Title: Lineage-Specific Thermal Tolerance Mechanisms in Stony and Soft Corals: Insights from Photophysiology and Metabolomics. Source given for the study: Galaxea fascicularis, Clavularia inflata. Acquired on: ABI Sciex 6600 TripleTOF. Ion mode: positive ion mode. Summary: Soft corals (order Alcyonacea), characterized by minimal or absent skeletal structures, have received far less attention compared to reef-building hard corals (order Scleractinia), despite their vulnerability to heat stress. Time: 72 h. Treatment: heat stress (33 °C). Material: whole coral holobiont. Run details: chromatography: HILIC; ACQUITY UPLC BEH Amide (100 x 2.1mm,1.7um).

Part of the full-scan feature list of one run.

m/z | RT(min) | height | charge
83.069 | 5.10 | 1.4e6 | -
146.093 | 5.10 | 1.3e6 | -
336.165 | 5.10 | 1.3e6 | -
185.082 | 5.10 | 1.1e6 | -
100.087 | 5.10 | 1.1e6 | -
140.093 | 5.10 | 1.1e6 | -
147.067 | 5.10 | 9.0e5 | -
298.137 | 5.10 | 8.6e5 | -
276.155 | 5.11 | 4.2e6 | -
130.050 | 5.11 | 2.5e6 | -
90.055 | 5.11 | 2.3e6 | -
146.091 | 5.11 | 2.3e6 | -
391.204 | 5.11 | 1.2e6 | -
162.066 | 5.11 | 1.1e6 | -
159.066 | 5.11 | 8.6e5 | -
204.105 | 5.12 | 6.3e6 | -
100.112 | 5.12 | 1.3e6 | -
196.096 | 5.12 | 1.1e6 | -
178.109 | 5.12 | 1.0e6 | -
142.098 | 5.12 | 8.9e5 | -
164.082 | 5.12 | 8.5e5 | -
301.139 | 5.13 | 7.6e6 | 1
258.145 | 5.13 | 2.6e6 | -
85.076 | 5.13 | 1.7e6 | -
144.066 | 5.13 | 1.5e6 | -
201.088 | 5.13 | 1.0e6 | -
123.067 | 5.13 | 9.0e5 | -
141.077 | 5.13 | 8.4e5 | -
180.978 | 5.15 | 1.3e6 | -
197.992 | 5.15 | 1.1e6 | -
81.045 | 5.15 | 9.3e5 | -
104.071 | 5.16 | 8.3e6 | -
86.060 | 5.16 | 6.1e6 | -
193.020 | 5.16 | 3.9e6 | -
88.087 | 5.16 | 3.5e6 | -
71.061 | 5.16 | 3.1e6 | -
154.061 | 5.16 | 1.3e6 | -
71.060 | 5.16 | 1.3e6 | -
141.005 | 5.16 | 1.1e6 | -
87.044 | 5.17 | 9.7e6 | -
156.113 | 5.17 | 6.2e6 | -
98.975 | 5.17 | 3.0e6 | -
101.095 | 5.17 | 1.2e6 | -
223.041 | 5.17 | 1.1e6 | -
133.076 | 5.17 | 8.1e5 | -
160.108 | 5.20 | 7.3e6 | -
245.149 | 5.20 | 3.9e6 | -
162.067 | 5.20 | 1.1e6 | -
160.088 | 5.21 | 7.6e6 | -
126.077 | 5.21 | 6.9e6 | -
289.139 | 5.21 | 4.6e6 | -
213.123 | 5.21 | 1.7e6 | -
126.066 | 5.21 | 1.4e6 | -
164.082 | 5.21 | 1.0e6 | -
96.081 | 5.21 | 8.6e5 | -
143.082 | 5.22 | 1.2e7 | -
98.071 | 5.22 | 5.6e6 | -
196.133 | 5.22 | 3.6e6 | -
127.062 | 5.22 | 9.6e5 | -
562.374 | 5.22 | 9.3e5 | -
160.104 | 5.23 | 6.2e6 | -
96.056 | 5.23 | 3.5e6 | -
112.062 | 5.23 | 3.0e6 | -
203.103 | 5.23 | 1.7e6 | -
171.076 | 5.23 | 1.1e6 | -
200.025 | 5.23 | 8.3e5 | -
190.108 | 5.24 | 2.1e6 | -
135.067 | 5.24 | 2.1e6 | -
85.051 | 5.24 | 1.3e6 | -
201.123 | 5.24 | 1.2e6 | -
204.087 | 5.24 | 1.2e6 | -
262.981 | 5.24 | 1.1e6 | -
116.082 | 5.24 | 1.0e6 | -
165.088 | 5.24 | 9.1e5 | -
102.066 | 5.24 | 8.2e5 | -
126.077 | 5.25 | 8.0e6 | -
160.090 | 5.25 | 7.2e6 | -
212.128 | 5.25 | 7.0e6 | 1
165.058 | 5.25 | 5.9e6 | -
100.051 | 5.25 | 3.8e6 | -
125.071 | 5.25 | 2.8e6 | -
70.065 | 5.25 | 1.9e6 | -
322.990 | 5.25 | 1.5e6 | -
96.044 | 5.25 | 1.4e6 | -
144.066 | 5.25 | 1.3e6 | -
159.067 | 5.25 | 1.2e6 | -
172.133 | 5.25 | 1.0e6 | -
275.166 | 5.25 | 9.9e5 | -
215.104 | 5.25 | 9.9e5 | -
139.098 | 5.25 | 9.1e5 | -
151.035 | 5.25 | 9.1e5 | -
88.076 | 5.26 | 6.2e6 | -
122.071 | 5.26 | 6.1e6 | -
161.094 | 5.26 | 3.3e6 | -
161.082 | 5.26 | 2.0e6 | -
136.087 | 5.26 | 2.0e6 | -
114.066 | 5.26 | 1.5e6 | -
127.073 | 5.26 | 1.5e6 | -
136.062 | 5.26 | 1.1e6 | -
170.118 | 5.26 | 1.0e6 | -
